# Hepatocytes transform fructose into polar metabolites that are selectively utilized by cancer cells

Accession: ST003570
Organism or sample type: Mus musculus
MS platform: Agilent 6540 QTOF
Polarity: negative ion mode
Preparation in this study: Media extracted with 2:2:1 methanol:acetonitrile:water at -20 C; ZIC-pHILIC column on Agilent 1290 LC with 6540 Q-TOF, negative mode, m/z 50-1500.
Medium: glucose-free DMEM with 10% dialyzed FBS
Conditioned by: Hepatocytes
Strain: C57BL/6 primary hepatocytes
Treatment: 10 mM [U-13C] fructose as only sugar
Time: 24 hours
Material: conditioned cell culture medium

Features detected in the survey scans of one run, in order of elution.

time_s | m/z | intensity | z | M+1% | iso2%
373 | 278.158 | 6.3e2 | - | - | -
373 | 178.047 | 5.8e2 | - | - | -
374 | 155.052 | 1.5e3 | - | - | -
374 | 280.987 | 1.2e3 | - | - | -
374 | 176.844 | 1.1e3 | - | - | -
374 | 438.967 | 1.0e3 | - | - | -
374 | 238.986 | 9.5e2 | - | - | -
374 | 150.098 | 7.4e2 | - | - | -
375 | 188.046 | 1.2e3 | - | - | -
375 | 257.946 | 8.6e2 | - | - | -
375 | 488.968 | 7.9e2 | - | - | -
375 | 972.152 | 6.6e2 | - | - | -
376 | 650.146 | 1.3e3 | - | - | -
376 | 336.903 | 1.2e3 | - | - | -
376 | 418.188 | 1.1e3 | - | - | -
376 | 720.594 | 5.9e2 | - | - | -
377 | 354.011 | 1.3e3 | - | - | -
377 | 338.975 | 1.0e3 | - | - | -
377 | 353.018 | 1.0e3 | - | - | -
377 | 218.967 | 9.4e2 | - | - | -
377 | 490.974 | 8.9e2 | - | - | -
377 | 455.990 | 7.8e2 | - | - | -
377 | 300.031 | 6.5e2 | - | - | -
378 | 288.976 | 2.0e3 | - | - | -
378 | 135.945 | 1.2e3 | - | - | -
378 | 167.839 | 1.1e3 | - | - | -
378 | 164.021 | 1.0e3 | - | - | -
378 | 314.730 | 8.0e2 | - | - | -
378 | 464.590 | 7.8e2 | - | - | -
378 | 955.981 | 7.4e2 | - | - | -
379 | 123.025 | 1.1e3 | - | - | -
379 | 238.114 | 8.3e2 | - | - | -
379 | 652.141 | 7.2e2 | - | - | -
379 | 244.788 | 7.2e2 | - | - | -
379 | 674.413 | 7.2e2 | - | - | -
379 | 299.969 | 6.6e2 | - | - | -
379 | 616.453 | 6.0e2 | - | - | -
379 | 954.175 | 5.8e2 | - | - | -
380 | 193.050 | 9.9e2 | - | - | -
380 | 180.842 | 9.1e2 | - | - | -
380 | 438.962 | 8.0e2 | - | - | -
380 | 244.793 | 7.6e2 | - | - | -
380 | 540.524 | 7.5e2 | - | - | -
380 | 152.183 | 6.0e2 | - | - | -
380 | 233.938 | 5.8e2 | - | - | -
381 | 227.034 | 1.1e3 | - | - | -
381 | 334.923 | 8.6e2 | - | - | -
381 | 367.248 | 7.4e2 | - | - | -
381 | 330.699 | 6.1e2 | - | - | -
381 | 84.009 | 5.8e2 | - | - | -
381 | 651.144 | 5.7e2 | - | - | -
382 | 325.187 | 1.5e3 | - | - | -
382 | 230.991 | 1.2e3 | - | - | -
382 | 258.770 | 1.0e3 | - | - | -
382 | 367.241 | 7.8e2 | - | - | -
382 | 364.897 | 7.4e2 | - | - | -
382 | 601.151 | 7.3e2 | - | - | -
382 | 197.967 | 7.3e2 | - | - | -
382 | 175.969 | 6.6e2 | - | - | -
382 | 994.941 | 6.1e2 | - | - | -
382 | 651.154 | 6.1e2 | - | - | -
382 | 61.059 | 5.8e2 | - | - | -
383 | 388.976 | 1.1e3 | - | - | -
383 | 256.772 | 1.0e3 | - | - | -
383 | 232.923 | 9.8e2 | - | - | -
383 | 278.938 | 8.6e2 | - | - | -
383 | 326.029 | 7.1e2 | - | - | -
383 | 277.941 | 6.5e2 | - | - | -
383 | 542.522 | 6.3e2 | - | - | -
384 | 255.041 | 1.5e3 | - | - | -
384 | 276.104 | 1.2e3 | - | - | -
384 | 173.971 | 1.2e3 | - | - | -
384 | 280.992 | 1.1e3 | - | - | -
384 | 334.695 | 1.1e3 | - | - | -
384 | 108.990 | 9.8e2 | - | - | -
384 | 152.885 | 9.7e2 | - | - | -
384 | 318.725 | 7.2e2 | - | - | -
385 | 104.000 | 1.4e3 | - | - | -
385 | 110.985 | 1.3e3 | - | - | -
385 | 224.061 | 9.3e2 | - | - | -
385 | 339.200 | 7.9e2 | - | - | -
385 | 129.090 | 6.5e2 | - | - | -
386 | 211.935 | 2.0e3 | - | - | -
386 | 138.041 | 1.7e3 | - | - | -
386 | 257.940 | 1.0e3 | - | - | -
386 | 328.167 | 9.0e2 | - | - | -
386 | 255.942 | 7.0e2 | - | - | -
386 | 350.867 | 6.6e2 | - | - | -
386 | 719.586 | 6.5e2 | - | - | -
387 | 367.032 | 2.0e3 | - | - | -
387 | 132.991 | 2.0e3 | - | - | -
387 | 245.105 | 1.4e3 | - | - | -
387 | 212.935 | 1.4e3 | - | - | -
387 | 1019.308 | 1.2e3 | 1 | 56 | -
387 | 342.106 | 1.2e3 | - | - | -
387 | 243.020 | 1.2e3 | - | - | -
387 | 164.017 | 1.1e3 | - | - | -
387 | 232.070 | 1.1e3 | - | - | -
387 | 80.975 | 9.7e2 | - | - | -
387 | 287.059 | 8.0e2 | - | - | -
387 | 200.957 | 8.0e2 | - | - | -
387 | 330.706 | 7.1e2 | - | - | -
388 | 136.035 | 2.1e3 | - | - | -
388 | 168.032 | 2.0e3 | - | - | -
388 | 169.098 | 1.4e3 | - | - | -
388 | 145.062 | 1.4e3 | - | - | -
388 | 586.185 | 1.3e3 | - | - | -
388 | 140.984 | 1.3e3 | - | - | -
388 | 294.186 | 1.2e3 | - | - | -
388 | 152.880 | 9.8e2 | - | - | -
388 | 216.045 | 9.3e2 | - | - | -
388 | 170.858 | 8.8e2 | - | - | -
388 | 180.995 | 8.4e2 | - | - | -
388 | 232.927 | 7.3e2 | - | - | -
388 | 484.558 | 6.5e2 | - | - | -
388 | 488.976 | 6.1e2 | - | - | -
389 | 494.980 | 8.9e2 | - | - | -
389 | 196.045 | 7.6e2 | - | - | -
390 | 165.045 | 1.6e3 | - | - | -
390 | 163.030 | 6.5e2 | - | - | -
390 | 292.074 | 6.3e2 | - | - | -
391 | 178.847 | 1.2e3 | - | - | -
391 | 95.985 | 1.1e3 | - | - | -
392 | 171.833 | 1.4e3 | - | - | -
392 | 257.944 | 1.0e3 | - | - | -
392 | 120.952 | 8.2e2 | - | - | -
392 | 91.021 | 6.2e2 | - | - | -
392 | 438.970 | 6.0e2 | - | - | -
393 | 167.840 | 2.0e3 | - | - | -
393 | 359.143 | 1.3e3 | - | - | -
393 | 130.090 | 7.9e2 | - | - | -
393 | 111.004 | 6.0e2 | - | - | -
394 | 172.886 | 1.5e3 | - | - | -
394 | 197.814 | 8.7e2 | - | - | -
395 | 156.910 | 1.1e3 | - | - | -
395 | 281.257 | 5.7e2 | - | - | -
396 | 165.971 | 7.5e2 | - | - | -
397 | 174.881 | 6.9e2 | - | - | -
397 | 207.063 | 6.0e2 | - | - | -
398 | 294.179 | 7.1e2 | - | - | -
399 | 256.240 | 1.6e3 | - | - | -
399 | 294.076 | 1.0e3 | - | - | -
399 | 115.003 | 6.2e2 | - | - | -
400 | 240.999 | 8.0e2 | - | - | -
400 | 260.909 | 7.8e2 | - | - | -
400 | 236.865 | 5.8e2 | - | - | -
400 | 311.168 | 5.7e2 | - | - | -
401 | 117.962 | 1.2e3 | - | - | -
402 | 311.174 | 7.9e2 | - | - | -
402 | 59.015 | 6.5e2 | - | - | -
402 | 225.798 | 5.7e2 | - | - | -
403 | 350.870 | 1.4e3 | - | - | -
403 | 166.965 | 9.5e2 | - | - | -
403 | 544.979 | 7.2e2 | - | - | -
404 | 325.126 | 1.2e3 | - | - | -
404 | 138.042 | 1.0e3 | - | - | -
404 | 321.120 | 9.6e2 | - | - | -
404 | 200.944 | 9.0e2 | - | - | -
404 | 130.088 | 7.7e2 | - | - | -
404 | 143.108 | 6.7e2 | - | - | -
404 | 204.918 | 6.1e2 | - | - | -
405 | 256.238 | 1.6e3 | - | - | -
405 | 321.115 | 1.2e3 | - | - | -
405 | 147.960 | 1.2e3 | - | - | -
405 | 575.120 | 1.2e3 | 1 | 38 | -
405 | 223.800 | 9.8e2 | - | - | -
405 | 237.129 | 8.6e2 | - | - | -
407 | 494.971 | 1.3e3 | - | - | -
407 | 220.890 | 1.1e3 | - | - | -
407 | 127.899 | 9.5e2 | - | - | -
407 | 243.039 | 7.2e2 | - | - | -
408 | 594.968 | 6.5e2 | - | - | -
409 | 574.123 | 1.9e3 | - | - | -
409 | 259.013 | 1.6e3 | - | - | -
409 | 165.969 | 1.3e3 | - | - | -
409 | 115.080 | 6.0e2 | - | - | -
409 | 239.143 | 5.9e2 | - | - | -
410 | 158.994 | 1.4e3 | - | - | -
410 | 280.990 | 9.7e2 | - | - | -
411 | 314.119 | 1.6e3 | - | - | -
411 | 131.984 | 8.4e2 | - | - | -
412 | 212.839 | 1.1e3 | - | - | -
412 | 95.061 | 8.1e2 | - | - | -
413 | 266.023 | 7.3e2 | - | - | -
413 | 157.127 | 7.3e2 | - | - | -
413 | 290.994 | 7.2e2 | - | - | -
413 | 130.965 | 7.1e2 | - | - | -
413 | 327.099 | 7.0e2 | - | - | -
413 | 340.990 | 6.2e2 | - | - | -
414 | 325.179 | 1.0e3 | - | - | -
414 | 170.058 | 7.5e2 | - | - | -
414 | 321.123 | 7.3e2 | - | - | -
414 | 338.909 | 5.9e2 | - | - | -
415 | 216.834 | 5.8e2 | - | - | -
416 | 143.020 | 1.3e3 | - | - | -
416 | 280.986 | 1.1e3 | - | - | -
416 | 243.035 | 9.1e2 | - | - | -
416 | 281.251 | 6.5e2 | - | - | -
417 | 188.985 | 1.6e3 | - | - | -
417 | 114.998 | 9.6e2 | - | - | -
417 | 127.896 | 8.8e2 | - | - | -
417 | 372.167 | 8.7e2 | - | - | -
417 | 265.006 | 6.7e2 | - | - | -
418 | 158.992 | 1.6e3 | - | - | -
418 | 215.038 | 1.4e3 | - | - | -
418 | 178.844 | 9.8e2 | - | - | -
418 | 411.120 | 9.2e2 | - | - | -
418 | 435.809 | 8.4e2 | - | - | -
418 | 288.977 | 8.0e2 | - | - | -
418 | 131.948 | 6.7e2 | - | - | -
418 | 128.000 | 6.1e2 | - | - | -
419 | 215.035 | 1.0e3 | - | - | -
419 | 168.063 | 9.9e2 | - | - | -
419 | 127.901 | 7.6e2 | - | - | -
419 | 119.045 | 6.7e2 | - | - | -
419 | 312.020 | 6.2e2 | - | - | -
420 | 58.030 | 1.1e3 | - | - | -
420 | 329.105 | 9.4e2 | - | - | -
420 | 237.130 | 7.5e2 | - | - | -
420 | 138.058 | 6.5e2 | - | - | -
420 | 312.992 | 6.5e2 | - | - | -
420 | 447.088 | 6.4e2 | - | - | -
421 | 76.039 | 1.5e3 | - | - | -
421 | 161.044 | 1.2e3 | - | - | -
421 | 353.154 | 6.6e2 | - | - | -
422 | 343.122 | 1.9e3 | - | - | -
422 | 187.014 | 1.2e3 | - | - | -
422 | 102.049 | 1.2e3 | - | - | -
422 | 91.110 | 8.7e2 | - | - | -
422 | 562.872 | 8.6e2 | - | - | -
422 | 173.002 | 8.5e2 | - | - | -
422 | 278.119 | 6.6e2 | - | - | -
422 | 304.137 | 6.4e2 | - | - | -
423 | 114.021 | 1.5e3 | - | - | -
423 | 165.043 | 1.2e3 | - | - | -
423 | 395.110 | 1.0e3 | - | - | -
423 | 288.056 | 8.9e2 | - | - | -
423 | 113.029 | 8.9e2 | - | - | -
423 | 180.989 | 7.6e2 | - | - | -
423 | 303.127 | 7.5e2 | - | - | -
423 | 237.125 | 7.3e2 | - | - | -
424 | 169.077 | 1.9e3 | - | - | -
424 | 89.037 | 1.7e3 | - | - | -
424 | 560.883 | 1.6e3 | - | - | -
424 | 324.984 | 1.4e3 | - | - | -
424 | 372.172 | 1.1e3 | - | - | -
424 | 125.053 | 9.8e2 | - | - | -
424 | 337.020 | 6.8e2 | - | - | -
424 | 158.912 | 6.3e2 | - | - | -
424 | 180.840 | 5.8e2 | - | - | -
425 | 373.166 | 1.8e3 | - | - | -
425 | 120.055 | 1.4e3 | - | - | -
425 | 228.086 | 1.3e3 | - | - | -
425 | 191.012 | 9.1e2 | - | - | -
425 | 281.249 | 7.3e2 | - | - | -
425 | 388.976 | 6.3e2 | - | - | -
425 | 107.048 | 6.1e2 | - | - | -
425 | 171.134 | 5.8e2 | - | - | -
425 | 535.106 | 5.8e2 | - | - | -
426 | 205.023 | 2.1e3 | - | - | -
426 | 283.066 | 2.0e3 | - | - | -
426 | 176.034 | 1.3e3 | - | - | -
426 | 179.057 | 1.2e3 | - | - | -
426 | 162.078 | 1.1e3 | - | - | -
426 | 87.027 | 1.0e3 | - | - | -
426 | 139.008 | 9.9e2 | - | - | -
426 | 216.831 | 7.3e2 | - | - | -
426 | 288.984 | 6.4e2 | - | - | -
426 | 132.030 | 6.3e2 | - | - | -
426 | 478.261 | 6.0e2 | - | - | -
427 | 151.060 | 1.3e3 | - | - | -
427 | 265.008 | 9.4e2 | - | - | -
427 | 75.000 | 7.8e2 | - | - | -
427 | 297.063 | 6.9e2 | - | - | -
427 | 282.088 | 6.7e2 | - | - | -
427 | 175.062 | 6.5e2 | - | - | -
427 | 86.051 | 6.2e2 | - | - | -
427 | 315.046 | 6.1e2 | - | - | -
428 | 373.169 | 2.1e3 | - | - | -
428 | 211.077 | 1.2e3 | - | - | -
428 | 408.116 | 1.1e3 | - | - | -
428 | 77.016 | 1.0e3 | - | - | -
428 | 356.178 | 9.1e2 | - | - | -
428 | 594.967 | 8.6e2 | - | - | -
428 | 511.273 | 8.6e2 | - | - | -
428 | 585.087 | 5.8e2 | - | - | -
429 | 423.213 | 1.9e3 | - | - | -
429 | 136.149 | 1.4e3 | - | - | -
429 | 395.115 | 9.7e2 | - | - | -
429 | 327.098 | 6.8e2 | - | - | -
430 | 93.040 | 1.8e3 | - | - | -
430 | 60.016 | 1.7e3 | - | - | -
430 | 104.060 | 1.6e3 | - | - | -
430 | 364.146 | 1.2e3 | - | - | -
430 | 121.032 | 1.2e3 | - | - | -
430 | 325.100 | 1.1e3 | - | - | -
430 | 62.053 | 1.1e3 | - | - | -
430 | 424.203 | 1.0e3 | - | - | -
430 | 130.087 | 1.0e3 | - | - | -
430 | 411.118 | 9.3e2 | - | - | -
430 | 575.119 | 9.1e2 | - | - | -
430 | 376.147 | 7.8e2 | - | - | -
431 | 250.077 | 1.7e3 | - | - | -
431 | 214.836 | 1.5e3 | - | - | -
431 | 228.082 | 9.3e2 | - | - | -
431 | 300.100 | 7.0e2 | - | - | -
431 | 417.107 | 6.3e2 | - | - | -
432 | 399.000 | 1.7e3 | - | - | -
432 | 311.071 | 1.6e3 | - | - | -
432 | 405.104 | 1.3e3 | - | - | -
432 | 230.989 | 1.3e3 | - | - | -
432 | 400.108 | 8.9e2 | - | - | -
432 | 442.064 | 7.2e2 | - | - | -
432 | 63.032 | 7.0e2 | - | - | -
432 | 360.138 | 6.7e2 | - | - | -
432 | 360.985 | 6.4e2 | - | - | -
432 | 485.342 | 6.3e2 | - | - | -
433 | 311.068 | 1.8e3 | - | - | -
433 | 202.052 | 1.7e3 | - | - | -
433 | 406.109 | 1.0e3 | - | - | -
433 | 475.014 | 8.0e2 | - | - | -
433 | 390.992 | 6.1e2 | - | - | -
433 | 210.079 | 5.7e2 | - | - | -
434 | 188.988 | 1.5e3 | - | - | -
434 | 287.041 | 1.4e3 | - | - | -
434 | 982.004 | 9.7e2 | - | - | -
434 | 165.965 | 8.3e2 | - | - | -
434 | 354.174 | 7.9e2 | - | - | -
434 | 273.105 | 7.5e2 | - | - | -
434 | 582.204 | 6.8e2 | - | - | -
434 | 170.999 | 6.5e2 | - | - | -
434 | 281.253 | 6.1e2 | - | - | -
435 | 437.054 | 1.3e3 | - | - | -
435 | 383.129 | 1.1e3 | - | - | -
435 | 171.069 | 9.7e2 | - | - | -
435 | 258.015 | 9.2e2 | - | - | -
435 | 311.172 | 7.8e2 | - | - | -
436 | 114.018 | 1.2e3 | - | - | -
436 | 162.960 | 1.2e3 | - | - | -
436 | 140.990 | 1.1e3 | - | - | -
436 | 216.833 | 7.7e2 | - | - | -
436 | 598.177 | 6.2e2 | - | - | -
436 | 203.063 | 5.7e2 | - | - | -
437 | 173.079 | 9.2e2 | - | - | -
437 | 180.992 | 6.5e2 | - | - | -
437 | 152.002 | 6.3e2 | - | - | -
438 | 284.271 | 1.3e3 | - | - | -
438 | 106.009 | 8.9e2 | - | - | -
438 | 430.069 | 7.7e2 | - | - | -
438 | 329.117 | 7.2e2 | - | - | -
439 | 245.112 | 1.2e3 | - | - | -
439 | 288.979 | 8.2e2 | - | - | -
439 | 437.811 | 7.4e2 | - | - | -
439 | 425.216 | 6.8e2 | - | - | -
439 | 98.025 | 6.2e2 | - | - | -
440 | 211.074 | 1.1e3 | - | - | -
440 | 93.037 | 8.5e2 | - | - | -
440 | 131.983 | 7.5e2 | - | - | -
440 | 475.139 | 7.2e2 | - | - | -
440 | 383.029 | 6.0e2 | - | - | -
440 | 282.988 | 5.9e2 | - | - | -
441 | 135.948 | 1.1e3 | - | - | -
441 | 294.076 | 1.1e3 | - | - | -
441 | 644.964 | 7.1e2 | - | - | -
442 | 294.182 | 1.0e3 | - | - | -
442 | 179.060 | 7.4e2 | - | - | -
442 | 356.186 | 6.9e2 | - | - | -
442 | 390.989 | 6.5e2 | - | - | -
442 | 322.987 | 5.8e2 | - | - | -
443 | 101.063 | 8.3e2 | - | - | -
443 | 304.137 | 7.3e2 | - | - | -
444 | 280.991 | 9.9e2 | - | - | -
444 | 127.898 | 7.9e2 | - | - | -
444 | 95.062 | 7.8e2 | - | - | -
444 | 126.906 | 6.1e2 | - | - | -
444 | 265.004 | 6.0e2 | - | - | -
445 | 423.209 | 1.1e3 | - | - | -
445 | 273.097 | 7.9e2 | - | - | -
445 | 327.094 | 7.7e2 | - | - | -
445 | 143.110 | 6.2e2 | - | - | -
446 | 164.094 | 1.2e3 | - | - | -
446 | 111.005 | 7.0e2 | - | - | -
446 | 180.839 | 6.0e2 | - | - | -
447 | 72.970 | 2.1e3 | - | - | -
447 | 114.938 | 1.9e3 | - | - | -
447 | 562.878 | 1.4e3 | - | - | -
447 | 565.239 | 8.0e2 | - | - | -
448 | 387.165 | 8.3e2 | - | - | -
448 | 257.946 | 6.9e2 | - | - | -
448 | 384.144 | 6.7e2 | - | - | -
448 | 157.127 | 6.1e2 | - | - | -
449 | 140.987 | 1.0e3 | - | - | -
449 | 135.036 | 9.2e2 | - | - | -
449 | 225.059 | 8.1e2 | - | - | -
449 | 180.842 | 7.6e2 | - | - | -
449 | 138.941 | 7.5e2 | - | - | -
449 | 139.008 | 7.2e2 | - | - | -
450 | 280.986 | 1.0e3 | - | - | -
450 | 236.862 | 7.5e2 | - | - | -
450 | 311.172 | 6.8e2 | - | - | -
